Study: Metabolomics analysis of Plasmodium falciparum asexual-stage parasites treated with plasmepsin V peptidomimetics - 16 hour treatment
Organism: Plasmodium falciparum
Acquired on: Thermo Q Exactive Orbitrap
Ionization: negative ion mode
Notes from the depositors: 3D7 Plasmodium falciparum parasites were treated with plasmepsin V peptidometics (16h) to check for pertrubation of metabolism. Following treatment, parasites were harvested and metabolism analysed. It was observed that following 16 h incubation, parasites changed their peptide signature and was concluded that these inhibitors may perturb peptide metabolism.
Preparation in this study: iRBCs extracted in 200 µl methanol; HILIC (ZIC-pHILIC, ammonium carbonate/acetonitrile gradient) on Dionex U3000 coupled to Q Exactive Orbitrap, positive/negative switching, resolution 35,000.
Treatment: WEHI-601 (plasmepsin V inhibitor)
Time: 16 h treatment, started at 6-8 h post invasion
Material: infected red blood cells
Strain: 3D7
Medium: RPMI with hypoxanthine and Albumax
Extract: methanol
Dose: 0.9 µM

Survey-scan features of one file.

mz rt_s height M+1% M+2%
269.103 451 6.2e4 - -
281.140 451 5.6e4 - -
136.999 452 2.8e5 - -
212.075 452 6.9e4 - -
791.594 452 6.0e4 - -
184.991 452 5.9e4 - -
180.034 452 5.1e4 - -
381.203 452 2.3e5 23 -
297.153 452 1.2e5 - -
235.170 452 1.1e5 - -
236.105 452 8.3e4 - -
182.989 452 6.6e4 - -
130.087 452 5.5e4 - -
185.155 452 5.3e4 - -
327.181 452 4.8e4 - -
163.076 452 4.7e4 - -
277.144 453 1.8e5 - -
585.361 453 1.6e5 - -
255.088 453 1.3e5 - -
171.012 453 9.2e4 - -
239.140 454 1.8e5 - -
652.790 454 1.2e5 - -
227.202 454 7.7e4 - -
436.284 455 2.4e5 - -
247.072 455 2.0e5 - -
234.064 455 1.8e5 - -
249.078 455 1.7e5 - -
764.570 455 1.6e5 - -
238.109 455 1.3e5 - -
569.265 456 2.7e5 - -
480.309 456 2.7e5 - -
663.257 456 2.7e5 - -
169.087 456 2.6e5 - -
476.278 456 2.6e5 - -
173.118 456 2.0e5 - -
149.061 456 1.4e5 - -
217.109 456 1.0e5 - -
112.833 457 2.6e5 - -
335.101 457 2.2e5 - -
173.082 457 2.1e5 - -
127.076 457 2.0e5 - -
201.113 457 1.9e5 - -
159.066 457 1.9e5 - -
213.114 457 1.8e5 - -
522.284 457 1.5e5 - -
207.150 457 1.3e5 - -
128.333 457 1.2e5 - -
215.092 457 1.0e5 - -
812.970 458 2.7e5 157 -
713.474 458 2.7e5 - -
186.113 458 1.5e5 - -
154.992 458 1.5e5 - -
120.046 458 1.4e5 - -
87.045 459 1.5e5 - -
355.430 460 1.1e5 - -
266.028 460 1.1e5 - -
297.066 460 1.0e5 - -
965.517 460 9.7e4 - -
461.394 461 8.3e4 - -
188.916 462 1.1e5 - -
194.064 463 1.3e5 - -
228.901 463 7.4e4 - -
158.991 463 5.9e4 - -
100.978 464 8.6e4 - -
652.790 464 8.5e4 - -
610.825 465 1.2e5 - -
122.000 465 7.7e4 - -
297.153 465 6.8e4 - -
296.908 465 2.4e5 - -
537.832 465 1.1e5 - -
874.676 465 8.2e4 - -
772.247 465 6.3e4 - -
810.531 465 5.7e4 - -
207.953 466 2.3e5 - -
789.406 466 1.8e5 - -
402.872 466 1.8e5 - -
124.972 466 1.2e5 - -
780.761 466 9.8e4 - -
727.782 466 6.2e4 - -
847.657 466 6.1e4 - -
122.958 467 1.0e5 - -
235.170 467 7.1e4 - -
230.936 468 2.7e5 - -
94.981 468 2.5e5 - -
441.864 468 1.4e5 - -
760.755 468 1.3e5 - -
303.909 468 1.2e5 - -
171.139 468 7.5e4 - -
469.140 469 9.0e4 - -
379.890 469 7.0e4 - -
368.384 470 2.2e5 - -
133.992 470 2.2e5 - -
188.906 470 1.1e5 - -
100.978 470 8.2e4 - -
1116.640 470 6.3e4 - -
833.745 471 9.4e4 - -
150.056 471 8.6e4 - -
876.691 471 8.2e4 - -
666.781 471 7.0e4 - -
560.817 471 5.7e4 - -
526.832 472 2.2e5 - -
895.369 472 1.2e5 - -
228.969 472 1.1e5 - -
442.864 472 1.0e5 - -
866.721 472 9.7e4 - -
724.773 472 8.7e4 - -
719.765 472 8.0e4 - -
228.887 472 7.2e4 - -
845.229 472 6.9e4 - -
898.208 472 6.5e4 - -
122.950 472 6.4e4 - -
877.709 473 2.5e5 - -
1142.622 473 1.2e5 - -
122.980 473 8.5e4 - -
944.023 473 8.0e4 - -
648.119 473 7.3e4 - -
979.343 473 6.6e4 - -
838.059 474 1.7e5 - -
666.281 474 1.1e5 - -
758.779 474 1.0e5 - -
613.300 474 9.9e4 - -
314.918 474 9.7e4 - -
91.639 474 8.1e4 - -
130.087 474 6.4e4 - -
919.700 474 6.3e4 - -
860.382 474 6.2e4 - -
686.781 474 6.0e4 - -
368.885 475 1.5e5 - -
643.798 475 1.2e5 - -
233.060 475 9.5e4 - -
736.798 475 8.5e4 - -
800.774 475 7.6e4 - -
188.910 476 1.9e5 - -
228.893 476 1.4e5 - -
122.953 476 1.3e5 - -
100.974 476 1.2e5 - -
822.755 476 7.9e4 - -
228.913 476 7.7e4 - -
820.575 476 6.4e4 - -
357.908 476 5.4e4 - -
348.388 477 2.8e5 - -
613.801 477 1.8e5 38 -
970.690 477 1.2e5 - -
716.790 477 9.9e4 - -
739.763 477 8.0e4 - -
462.868 478 2.6e5 - -
188.957 478 1.7e5 - -
167.961 478 1.6e5 - -
308.126 478 1.1e5 - -
886.728 478 9.4e4 - -
100.993 478 8.2e4 - -
217.119 478 6.4e4 - -
185.112 478 6.0e4 - -
599.833 478 5.9e4 - -
792.247 479 6.7e4 - -
931.192 479 6.5e4 - -
878.210 479 6.5e4 - -
1037.657 479 6.1e4 - -
188.954 480 1.6e5 - -
146.980 480 1.1e5 - -
495.841 480 9.7e4 - -
238.109 480 6.9e4 - -
1089.639 480 6.4e4 - -
633.298 481 7.1e4 - -
811.763 481 5.6e4 - -
652.820 481 5.0e4 - -
864.741 482 1.2e5 - -
752.768 482 7.2e4 - -
682.125 482 7.1e4 - -
227.202 482 6.0e4 - -
803.071 483 1.1e5 - -
122.977 483 1.0e5 - -
208.954 484 1.6e5 - -
966.012 484 8.9e4 - -
294.938 484 6.9e4 - -
295.405 484 1.6e5 - -
674.799 484 1.4e5 - -
749.764 484 1.2e5 - -
91.639 484 7.7e4 - -
873.382 485 1.1e5 - -
122.952 485 1.1e5 - -
730.785 485 5.7e4 - -
979.345 486 9.3e4 - -
228.977 486 8.4e4 - -
614.802 486 7.3e4 - -
790.074 486 6.2e4 - -
655.291 486 6.1e4 - -
590.815 488 2.2e5 - -
696.777 488 2.1e5 - -
621.816 488 1.7e5 - -
115.040 488 1.0e5 - -
348.888 489 1.6e5 - -
101.989 489 1.6e5 - -
515.850 489 1.2e5 - -
931.695 490 1.2e5 - -
1001.336 490 1.2e5 - -
719.765 491 8.8e4 - -
1071.976 491 8.3e4 - -
822.754 491 7.0e4 - -
641.825 491 6.2e4 - -
548.827 491 5.9e4 - -
686.781 491 5.3e4 - -
339.200 492 7.8e4 - -
661.451 492 6.9e4 - -
710.117 492 6.3e4 - -
332.013 493 1.2e5 - -
599.833 493 8.8e4 - -
738.114 493 7.4e4 - -
100.978 494 8.0e4 - -
683.819 494 7.8e4 - -
250.940 495 2.8e5 - -
226.049 495 1.5e5 - -
694.808 495 9.3e4 - -
228.894 495 6.6e4 - -
270.038 496 1.7e5 - -
707.772 496 1.5e5 - -
310.031 496 1.1e5 - -
739.264 496 9.8e4 - -
199.170 496 8.1e4 - -
898.212 496 6.5e4 - -
1056.655 496 6.1e4 - -
504.859 496 5.6e4 - -
245.129 497 2.6e5 14 -
188.968 497 1.1e5 - -
1037.156 497 5.8e4 - -
207.139 497 5.3e4 - -
185.971 498 2.1e5 - -
145.979 498 1.5e5 - -
351.094 498 7.7e4 - -
783.465 498 6.1e4 - -
817.400 498 4.8e4 - -
294.938 499 6.9e4 - -
122.977 500 9.6e4 - -
652.816 500 9.0e4 - -
256.236 500 7.4e4 - -
547.827 500 6.7e4 - -
919.700 500 6.6e4 - -
473.859 501 1.1e5 - -
950.691 502 1.9e5 - -
845.229 502 1.1e5 - -
666.282 502 8.9e4 - -
864.729 502 8.7e4 - -
652.788 502 6.1e4 - -
178.051 503 2.1e5 - -
705.798 503 8.4e4 - -
269.928 503 7.3e4 - -
568.833 503 1.9e5 - -
188.922 503 1.7e5 - -
780.760 503 1.3e5 - -
100.979 503 7.7e4 - -
833.743 504 1.0e5 - -
273.925 504 7.6e4 - -
822.755 504 7.3e4 - -
800.772 505 9.8e4 - -
168.962 505 9.4e4 - -
169.098 506 1.4e5 - -
100.002 506 8.8e4 - -
557.843 506 6.9e4 - -
163.964 506 6.9e4 - -
219.107 506 6.3e4 - -
336.899 507 2.3e5 - -
431.868 507 1.9e5 - -
648.119 507 8.9e4 - -
633.299 507 8.6e4 - -
228.913 507 8.1e4 - -
154.087 507 6.5e4 - -
727.781 507 5.1e4 - -
769.773 508 9.8e4 - -
115.077 508 9.5e4 - -
122.958 509 1.1e5 - -
303.909 509 1.0e5 - -
485.854 509 9.6e4 - -
91.639 509 7.2e4 - -
325.904 509 5.9e4 - -
772.747 509 5.4e4 - -
758.777 510 9.5e4 - -
1056.654 510 6.7e4 - -
844.075 510 5.2e4 - -
803.073 510 5.0e4 - -
184.951 510 5.0e4 - -
983.675 511 1.8e5 - -
313.918 511 1.6e5 - -
495.841 511 1.1e5 - -
122.977 511 1.0e5 - -
122.981 511 8.0e4 - -
878.212 511 7.4e4 - -
240.085 511 5.6e4 - -
754.085 512 1.8e5 - -
224.166 512 1.0e5 - -
188.968 513 1.1e5 - -
228.969 513 8.7e4 - -
928.719 513 7.4e4 - -
100.973 513 7.3e4 - -
702.792 513 6.8e4 - -
825.730 514 1.8e5 - -
122.958 514 1.1e5 - -
100.979 514 9.4e4 - -
984.178 514 7.7e4 - -
185.082 514 6.5e4 - -
811.765 514 6.4e4 - -
188.911 515 1.2e5 - -
610.825 515 1.1e5 - -
228.908 515 1.1e5 - -
855.730 515 9.7e4 - -
228.894 515 7.8e4 - -
474.314 515 7.5e4 - -
228.913 515 6.9e4 - -
185.112 515 5.4e4 - -
188.925 516 1.5e5 - -
845.730 516 6.5e4 - -
164.964 516 5.5e4 - -
732.095 517 2.0e5 - -
826.732 517 9.0e4 - -
91.639 517 7.2e4 - -
401.370 518 2.2e5 - -
1089.637 518 8.9e4 - -
249.055 518 7.9e4 - -
661.448 518 7.2e4 - -
508.837 518 7.1e4 - -
116.934 519 1.3e5 - -
666.782 519 7.8e4 - -
417.976 519 5.2e4 - -
537.833 520 1.3e5 - -
886.730 520 1.0e5 - -
290.029 520 1.0e5 - -
515.850 520 9.1e4 - -
767.750 520 6.7e4 - -
652.789 520 6.5e4 - -
667.423 520 5.5e4 - -
825.062 520 5.4e4 - -
873.381 521 1.2e5 - -
560.317 521 8.7e4 - -
738.114 521 7.1e4 - -
294.938 521 6.8e4 - -
580.315 522 8.2e4 - -
122.985 522 6.6e4 - -
1107.301 522 5.5e4 - -
170.997 523 9.5e4 - -
727.780 523 7.6e4 - -
273.925 523 6.7e4 - -
663.807 523 1.2e5 - -
944.025 523 1.0e5 - -
100.996 523 6.1e4 - -
129.056 523 5.5e4 - -
344.183 523 5.4e4 - -
123.971 524 2.0e5 - -
188.907 524 7.8e4 - -
122.977 525 9.2e4 - -
105.936 525 9.1e4 - -
142.982 525 7.6e4 - -
697.108 525 5.4e4 - -
277.145 525 5.2e4 - -
1037.659 525 5.1e4 - -
710.119 525 4.6e4 - -
580.814 526 7.8e4 - -
992.692 526 6.7e4 - -
168.050 526 6.7e4 - -
641.826 526 6.1e4 - -
504.859 526 5.2e4 - -
966.015 527 8.6e4 - -
747.790 527 8.0e4 - -
100.993 527 7.4e4 - -
845.231 527 7.3e4 - -
228.913 527 6.9e4 - -
1049.985 527 6.6e4 - -
754.418 527 6.5e4 - -
227.202 527 6.2e4 - -
91.022 527 5.4e4 - -
207.139 527 5.4e4 - -
972.684 528 7.2e4 - -
686.781 528 6.9e4 - -
1120.634 528 6.6e4 - -
702.791 528 6.3e4 - -
122.951 528 6.3e4 - -
100.973 528 6.2e4 - -
730.787 528 6.0e4 - -
717.446 528 5.0e4 - -
897.709 529 2.2e5 - -
813.735 529 1.1e5 - -
188.963 529 7.7e4 - -
939.707 529 6.5e4 - -
919.701 529 6.0e4 - -
825.228 530 8.5e4 - -
772.248 530 8.3e4 - -
817.399 530 7.7e4 - -
811.761 530 7.6e4 - -
228.901 530 6.6e4 - -
560.818 530 5.2e4 - -
453.850 531 2.1e5 - -
141.982 531 8.2e4 - -
864.734 531 8.0e4 - -
389.877 532 2.8e5 - -
683.441 532 1.9e5 - -
601.806 532 1.8e5 - -
716.790 532 1.1e5 - -
648.119 532 7.8e4 - -
306.077 532 5.8e4 - -
800.772 533 7.0e4 - -
1056.654 533 6.3e4 - -
420.878 533 6.0e4 - -
